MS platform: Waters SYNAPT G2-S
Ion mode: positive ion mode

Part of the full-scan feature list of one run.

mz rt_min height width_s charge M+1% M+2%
624.629 14.31 2.4e4 20 1 48 -
795.629 14.31 1.6e4 55 - - -
467.372 14.31 1.5e4 61 1 33 -
641.511 14.31 1.2e4 87 1 55 -
663.453 14.36 1.9e5 63 1 42 10
705.501 14.36 7.6e4 55 1 44 14
607.391 14.36 3.7e4 66 1 45 -
579.533 14.36 3.1e4 55 1 42 -
551.328 14.36 2.9e4 66 1 37 -
684.203 14.36 2.0e4 72 1 63 47
619.525 14.36 1.9e4 49 1 43 -
813.597 14.36 1.4e4 44 1 48 -
605.546 14.42 2.7e4 46 - - -
645.540 14.42 2.3e4 20 1 43 -
696.647 14.42 2.0e4 66 1 47 -
537.533 14.42 1.2e4 66 - - -
630.618 14.47 2.5e5 14 - - -
670.610 14.47 2.4e5 14 - - -
672.616 14.47 2.0e4 11 - - -
721.593 14.47 1.4e4 49 1 57 -
589.480 14.47 1.3e4 84 1 44 -
310.310 14.54 5.6e4 84 1 19 -
765.556 14.54 4.5e4 11 - - -
594.586 14.54 2.5e4 43 1 41 -
616.566 14.54 2.1e4 43 - - -
328.321 14.54 2.0e4 171 1 24 -
659.482 14.59 2.9e4 105 - - -
719.522 14.59 2.4e4 81 1 47 19
587.547 14.59 1.4e4 78 - - -
621.488 14.65 1.7e5 9 - - -
906.259 14.65 1.3e5 15 1 83 75
599.506 14.65 1.2e5 17 - - -
637.465 14.65 1.1e5 12 1 35 -
565.565 14.65 2.8e4 78 - - -
759.564 14.65 2.2e4 12 - - -
661.532 14.65 2.1e4 43 1 44 -
656.582 14.65 2.0e4 43 1 44 -
677.510 14.65 1.8e4 46 1 44 -
761.573 14.65 1.6e4 55 - - -
383.317 14.70 2.1e4 52 1 27 -
682.599 14.70 1.4e4 38 1 45 -
687.551 14.70 1.3e4 41 1 51 -
789.605 14.80 1.3e4 41 1 50 33
607.564 14.90 2.2e4 35 1 43 -
647.556 14.90 1.6e4 23 1 40 -
980.278 15.03 1.3e5 20 1 92 -
632.633 15.03 2.2e4 11 - - -
672.625 15.03 1.8e4 11 - - -
904.830 15.08 2.5e4 20 - - -
689.568 15.13 1.9e4 34 1 47 -
705.539 15.13 1.7e4 34 1 44 -
684.613 15.13 1.5e4 34 1 52 -
411.347 15.13 1.5e4 40 1 29 -
930.847 15.18 2.3e4 21 1 59 -
757.574 15.18 1.3e4 26 1 53 -
741.599 15.18 1.3e4 26 1 51 -
715.583 15.18 1.3e4 34 1 47 -
729.597 15.28 1.3e4 29 1 49 -
1054.297 15.33 1.6e5 14 1 102 101
906.848 15.33 3.5e4 17 - - -
755.615 15.38 2.2e4 20 1 48 -
771.589 15.38 2.0e4 23 1 55 -
750.660 15.38 1.8e4 23 1 51 -
932.862 15.43 3.4e4 17 1 61 -
929.720 15.43 3.0e4 20 1 58 -
913.742 15.43 2.6e4 23 - - -
908.789 15.43 1.4e4 14 - - -
573.487 15.51 5.6e4 11 - - -
743.614 15.51 5.0e4 23 1 48 -
759.589 15.51 4.7e4 23 1 46 -
717.598 15.51 2.6e4 26 1 44 -
712.644 15.51 2.2e4 26 1 44 -
733.571 15.51 2.1e4 23 1 50 -
958.878 15.51 1.9e4 17 1 65 -
776.675 15.51 1.4e4 20 1 55 -
797.606 15.51 1.3e4 23 1 57 -
781.630 15.51 1.3e4 20 1 53 -
599.503 15.56 1.1e6 9 - - -
601.512 15.56 7.1e4 14 - - -
738.659 15.56 4.8e4 23 1 47 -
439.377 15.56 1.7e4 55 1 32 -
649.612 15.56 1.5e4 23 1 48 -
842.704 15.56 1.3e4 20 - - -
843.703 15.56 1.3e4 55 1 48 38
1129.316 15.61 1.7e5 9 1 100 62
1128.316 15.61 1.5e5 9 - - -
764.675 15.61 8.7e4 18 1 50 -
769.630 15.61 7.2e4 23 1 48 -
785.605 15.61 6.3e4 23 1 52 -
533.529 15.61 5.6e4 24 1 37 -
507.513 15.61 3.4e4 24 1 34 -
927.662 15.61 2.2e4 344 - - -
726.660 15.61 2.0e4 26 1 52 -
731.613 15.61 1.9e4 26 1 49 -
747.587 15.61 1.6e4 23 1 48 -
795.645 15.66 5.7e4 18 1 55 -
811.620 15.66 5.6e4 18 1 49 -
752.675 15.71 9.1e4 21 1 49 -
757.631 15.71 8.4e4 18 1 48 -
773.605 15.71 7.3e4 18 1 46 -
790.691 15.71 7.1e4 18 1 50 -
519.441 15.71 5.8e4 38 1 35 -
934.877 15.71 2.2e4 23 - - -
479.409 15.71 1.5e4 43 1 34 -
778.691 15.76 1.7e5 20 1 47 -
783.647 15.76 1.4e5 15 1 46 -
799.620 15.76 1.2e5 15 1 45 -
663.628 15.76 2.6e4 20 1 46 -
816.706 15.76 2.4e4 20 1 55 -
837.636 15.76 1.9e4 18 1 50 -
821.662 15.76 1.8e4 18 1 54 -
960.893 15.76 1.5e4 15 - - -
856.722 15.76 1.4e4 21 1 80 38
899.710 15.76 1.3e4 15 1 61 -
601.517 15.81 7.1e4 12 1 38 -
521.528 15.81 1.9e4 23 1 39 -
894.753 15.81 1.7e4 12 - - -
547.543 15.81 1.4e4 23 1 43 -
788.894 15.86 1.5e5 14 - - -
804.706 15.86 9.2e4 17 1 50 -
740.674 15.86 6.8e4 20 1 46 14
809.662 15.86 6.7e4 14 1 49 -
825.636 15.86 6.1e4 14 1 51 -
745.630 15.86 6.1e4 17 1 45 -
467.408 15.86 5.2e4 40 1 29 -
761.603 15.86 4.8e4 17 1 47 18
534.459 15.86 2.2e4 35 - - -
689.643 15.86 1.3e4 20 1 53 -
766.691 15.91 3.4e5 14 1 46 -
771.646 15.91 2.8e5 14 1 41 -
787.620 15.91 2.2e5 14 1 42 -
493.424 15.91 9.2e4 35 1 30 -
830.720 15.91 2.3e4 20 1 57 -
851.652 15.91 1.6e4 20 1 55 -
835.677 15.91 1.6e4 17 1 51 -
792.707 15.99 6.4e5 17 1 46 -
797.662 15.99 3.5e5 14 1 43 -
813.636 15.99 2.7e5 14 1 47 -
759.646 15.99 8.1e4 17 1 45 12
775.619 15.99 6.2e4 17 1 45 18
677.644 15.99 1.9e4 20 1 49 -
977.798 15.99 1.9e4 23 1 62 -
818.722 16.04 3.9e5 17 1 48 -
547.471 16.04 3.1e5 34 1 33 -
823.678 16.04 1.8e5 17 1 49 -
839.652 16.04 1.6e5 17 1 51 -
754.691 16.04 1.1e5 17 1 46 13
896.769 16.04 9.2e4 12 1 59 -
481.425 16.04 6.7e4 38 1 32 -
917.699 16.04 4.2e4 12 1 56 30
561.560 16.04 4.0e4 18 1 44 -
901.724 16.04 3.8e4 17 1 59 23
880.746 16.04 1.4e4 12 - - -
780.706 16.09 6.8e5 12 1 41 -
785.662 16.09 3.4e5 17 1 46 -
801.636 16.09 2.5e5 17 1 44 -
507.441 16.09 1.4e5 35 1 31 -
535.544 16.09 3.6e4 18 1 39 -
870.751 16.09 3.0e4 18 1 60 -
875.706 16.09 1.5e4 26 1 60 -
891.677 16.09 1.4e4 32 1 61 -
713.679 16.09 1.4e4 12 - - -
806.722 16.14 9.2e5 12 1 43 -
535.472 16.14 6.6e5 29 1 32 -
811.677 16.14 4.5e5 12 1 45 -
827.652 16.14 3.6e5 12 1 49 -
844.738 16.14 1.0e5 15 1 52 -
533.455 16.14 6.8e4 35 - - -
849.693 16.14 4.7e4 15 1 58 -
865.667 16.14 4.5e4 20 1 54 -
691.659 16.14 2.0e4 18 1 53 -
965.837 16.14 1.4e4 18 - - -
768.707 16.19 4.3e5 12 1 44 10
832.738 16.19 3.4e5 12 1 48 -
495.440 16.19 3.4e5 32 1 29 5
773.661 16.19 2.4e5 12 1 44 11
789.636 16.19 1.7e5 12 1 45 16
837.693 16.19 1.5e5 12 1 49 -
561.487 16.19 1.5e5 29 1 36 -
853.667 16.19 1.3e5 12 1 53 -
794.722 16.24 1.7e6 12 1 47 -
799.677 16.24 7.3e5 12 1 48 -
815.651 16.24 5.4e5 12 1 46 -
858.754 16.24 5.3e4 18 1 54 -
863.709 16.24 2.2e4 18 1 57 -
879.683 16.24 2.0e4 18 1 59 -
549.558 16.24 1.8e4 20 - - -
1021.804 16.24 1.6e4 18 1 68 -
820.737 16.29 2.0e6 12 1 49 -
825.694 16.29 7.7e5 12 1 45 -
841.667 16.29 6.5e5 12 1 49 16
521.456 16.29 6.0e5 32 1 29 -
1005.830 16.29 5.0e4 21 1 63 20
285.242 16.29 2.5e4 46 1 20 -
625.539 16.29 1.4e4 26 - - -
846.753 16.34 8.5e5 14 1 55 -
782.722 16.34 5.6e5 14 1 42 10
509.456 16.34 4.7e5 37 1 27 4
851.709 16.34 3.0e5 14 1 50 -
898.784 16.34 2.5e5 14 - - -
867.682 16.34 2.5e5 14 1 50 -
787.677 16.34 2.2e5 14 1 44 11
872.769 16.34 2.2e5 17 1 53 -
803.651 16.34 1.5e5 14 1 46 16
919.715 16.34 7.9e4 14 1 58 -
877.724 16.34 7.1e4 17 1 56 -
893.698 16.34 6.4e4 17 1 60 -
599.502 16.34 5.0e4 14 1 39 -
573.487 16.34 4.6e4 37 1 37 -
311.257 16.34 4.3e4 46 1 20 -
881.757 16.34 4.0e4 14 - - -
808.737 16.40 1.6e6 14 1 52 -
813.694 16.40 6.2e5 14 1 46 -
829.667 16.40 5.0e5 14 1 46 15
503.106 16.40 1.3e4 125 - - -
834.754 16.47 1.6e6 14 1 47 -
839.709 16.47 5.0e5 14 1 51 -
855.683 16.47 5.0e5 14 1 47 -
860.769 16.47 4.2e5 14 1 56 -
865.725 16.47 1.2e5 14 1 53 -
881.699 16.47 1.1e5 17 1 55 -
299.258 16.47 3.6e4 50 1 19 -
563.575 16.47 3.4e4 17 1 40 -
589.591 16.47 3.3e4 17 - - -
523.471 16.52 1.6e6 32 1 27 4
796.737 16.52 1.4e6 14 1 45 9
801.692 16.52 4.7e5 14 1 45 10
817.667 16.52 3.5e5 14 1 47 15
886.785 16.52 4.8e4 17 1 57 -
891.740 16.52 1.6e4 17 - - -
907.714 16.52 1.5e4 17 - - -
822.753 16.57 3.2e6 12 1 50 -
549.486 16.57 1.5e6 32 1 33 -
827.708 16.57 8.0e5 12 1 52 -
843.683 16.57 7.3e5 12 1 48 -
601.518 16.57 2.8e5 12 1 35 -
931.791 16.57 5.2e4 12 - - -
1033.860 16.57 4.0e4 20 1 66 25
653.570 16.57 3.1e4 12 - - -
1049.833 16.57 1.4e4 17 1 59 -
848.770 16.63 2.7e6 12 1 52 -
874.785 16.63 1.0e6 12 1 54 -
853.724 16.63 6.9e5 12 1 51 -
575.502 16.63 6.4e5 15 1 34 -
900.800 16.63 5.9e5 12 1 55 -
869.698 16.63 5.6e5 12 1 51 -
879.741 16.63 2.6e5 12 1 52 -
895.713 16.63 2.2e5 12 1 53 -
905.755 16.63 1.4e5 12 1 52 -
921.730 16.63 1.3e5 12 1 53 -
313.273 16.63 1.3e5 49 1 17 -
339.289 16.63 6.3e4 49 1 21 -
872.706 16.63 2.6e4 12 - - -
537.487 16.68 1.5e6 15 1 30 4
810.754 16.68 1.1e6 12 1 51 11
815.709 16.68 4.1e5 12 1 46 11
831.683 16.68 3.2e5 12 1 47 15
577.589 16.68 2.1e4 12 1 50 -
836.769 16.73 2.0e6 12 1 49 -
862.785 16.73 1.1e6 12 1 54 -
563.502 16.73 8.7e5 15 1 32 -
841.724 16.73 6.5e5 12 1 51 -
857.698 16.73 5.8e5 12 1 46 -
867.740 16.73 3.3e5 12 1 52 -
883.713 16.73 2.7e5 12 1 52 -
589.518 16.73 1.1e5 15 1 35 -
327.289 16.73 2.4e4 46 - - -
926.816 16.73 2.4e4 18 1 69 -
888.800 16.78 2.1e5 12 1 55 -
893.755 16.78 7.1e4 12 1 57 -
909.730 16.78 6.2e4 12 1 60 -
617.622 16.78 2.7e4 9 - - -
535.507 16.78 1.5e4 35 - - -
551.502 16.83 2.9e6 14 1 35 5
850.784 16.83 2.6e6 11 1 54 -
824.769 16.83 1.9e6 14 1 53 12
902.816 16.83 1.4e6 11 1 59 14
603.534 16.83 1.3e6 11 1 33 -
855.740 16.83 7.4e5 14 1 47 -
829.724 16.83 5.7e5 14 1 47 11
871.713 16.83 5.5e5 14 1 48 -
845.698 16.83 4.3e5 14 1 50 17
959.823 16.83 4.9e4 11 1 63 -
653.570 16.83 3.2e4 14 - - -
914.816 16.83 2.6e4 17 1 64 -
919.833 16.83 2.6e4 14 - - -
265.252 16.83 2.0e4 52 - - -
577.485 16.83 1.4e4 23 - - -
1061.889 16.83 1.4e4 15 1 68 -
577.518 16.88 2.2e6 17 1 32 -
876.800 16.88 2.0e6 14 1 52 -
881.755 16.88 5.1e5 14 1 50 -
897.730 16.88 4.2e5 14 1 52 -
907.771 16.88 3.3e5 14 1 52 -
923.745 16.88 3.0e5 14 1 54 -
591.606 16.88 3.2e4 17 - - -
341.304 16.88 2.7e4 50 1 21 -
838.784 16.96 7.7e5 14 1 52 11
565.518 16.96 7.7e5 29 1 32 5
843.740 16.96 3.2e5 14 1 49 13
859.714 16.96 2.6e5 14 1 46 17
928.832 16.96 5.6e4 14 1 65 -
629.549 16.96 2.0e4 32 1 42 -
864.801 17.01 8.1e5 11 1 53 -
890.816 17.01 3.6e5 14 1 52 -
869.756 17.01 2.9e5 14 1 55 -
591.534 17.01 2.6e5 29 1 36 -
885.729 17.01 2.6e5 14 1 51 -
369.351 17.01 1.9e5 17 1 26 -
895.771 17.01 1.2e5 14 1 62 -
911.745 17.01 1.1e5 14 1 57 -
617.550 17.01 3.0e4 29 1 43 -
537.524 17.01 1.8e4 29 - - -
411.396 17.01 1.3e4 37 - - -
916.832 17.06 6.3e4 17 1 60 -
563.540 17.06 5.5e4 12 1 44 -
937.762 17.06 2.4e4 12 - - -
921.788 17.06 2.4e4 12 - - -
589.554 17.06 2.3e4 12 - - -
942.848 17.06 1.3e4 12 - - -
579.534 17.11 1.1e6 12 1 28 5
878.817 17.11 9.8e5 9 1 50 -
852.800 17.11 8.9e5 12 1 48 11
605.549 17.11 5.1e5 12 1 32 -
883.771 17.11 3.3e5 12 1 54 -
857.755 17.11 3.3e5 12 1 51 13
899.745 17.11 2.7e5 12 1 54 -
873.730 17.11 2.4e5 12 1 52 18
681.601 17.11 2.3e4 23 - - -
551.538 17.11 1.9e4 26 - - -
904.831 17.16 5.1e5 12 1 57 -
909.788 17.16 1.7e5 12 1 53 -
925.761 17.16 1.6e5 12 1 55 -
930.847 17.16 1.2e5 12 1 55 -
631.565 17.16 6.0e4 15 1 40 -
935.802 17.16 4.0e4 12 1 58 -
951.777 17.16 3.9e4 12 - - -
577.555 17.16 1.9e4 29 1 38 -
866.816 17.21 2.1e5 12 1 50 14
871.770 17.21 9.9e4 12 1 62 -
887.745 17.21 8.0e4 12 1 55 -
956.863 17.21 2.3e4 12 1 63 -
892.831 17.26 2.7e5 12 1 54 -
593.549 17.26 1.4e5 29 1 36 -
897.785 17.26 1.2e5 12 1 64 -
913.761 17.26 1.1e5 12 1 57 -
619.565 17.26 5.0e4 24 1 43 -
918.847 17.31 1.2e5 17 1 59 -
591.570 17.31 5.6e4 26 1 41 -
647.596 17.31 5.1e4 26 1 42 -
923.802 17.31 5.0e4 17 1 64 -
939.777 17.31 4.9e4 17 - - -
565.555 17.31 4.0e4 26 1 43 -
944.862 17.31 3.0e4 14 1 66 -
880.831 17.36 3.0e5 14 1 52 -
885.785 17.36 1.4e5 14 1 55 16
901.760 17.36 1.2e5 14 1 52 -
633.580 17.36 8.7e4 29 1 42 -
659.596 17.36 2.5e4 29 1 43 -
906.848 17.44 3.5e5 11 1 53 -
932.863 17.44 2.5e5 14 1 54 -
927.776 17.44 1.4e5 11 1 53 -
911.802 17.44 1.3e5 11 1 59 -
953.792 17.44 8.8e4 14 1 61 -
937.818 17.44 8.7e4 14 1 61 -
958.878 17.44 6.3e4 17 1 65 -
579.569 17.44 1.7e4 26 - - -
984.895 17.44 1.7e4 14 - - -
894.847 17.49 1.7e5 14 1 55 -
899.800 17.49 8.4e4 14 - - -
915.776 17.49 7.9e4 14 - - -
621.580 17.49 7.3e4 26 1 39 -
920.863 17.54 3.7e5 12 1 59 -
946.880 17.54 2.0e5 12 1 59 -
925.818 17.54 1.5e5 12 1 58 -
941.792 17.54 1.4e5 12 1 56 -
967.809 17.54 7.5e4 12 1 61 -
951.834 17.54 7.4e4 12 1 60 -
593.585 17.54 3.6e4 24 1 43 -
972.895 17.54 3.1e4 15 1 69 -
619.601 17.54 2.1e4 32 - - -
934.879 17.64 6.7e5 12 1 55 -
908.864 17.64 5.0e5 9 1 54 13
939.834 17.64 2.2e5 12 1 56 -
635.596 17.64 2.1e5 26 1 38 8
955.809 17.64 2.0e5 12 1 56 -
607.565 17.64 1.9e5 12 1 38 -
913.818 17.64 1.9e5 12 1 56 -
929.792 17.64 1.6e5 12 1 56 -
661.612 17.64 1.5e5 26 1 43 -
986.911 17.64 5.7e4 15 1 70 -
687.627 17.64 2.7e4 26 1 48 -
1007.840 17.64 2.2e4 12 - - -
991.866 17.64 2.2e4 12 1 67 -
960.895 17.69 2.8e5 15 1 60 -
689.643 17.69 1.8e5 23 1 42 -
981.824 17.69 9.7e4 15 1 61 -
965.849 17.69 8.9e4 15 1 68 -
425.399 17.69 1.7e4 37 - - -
948.895 17.74 5.7e5 12 1 58 -
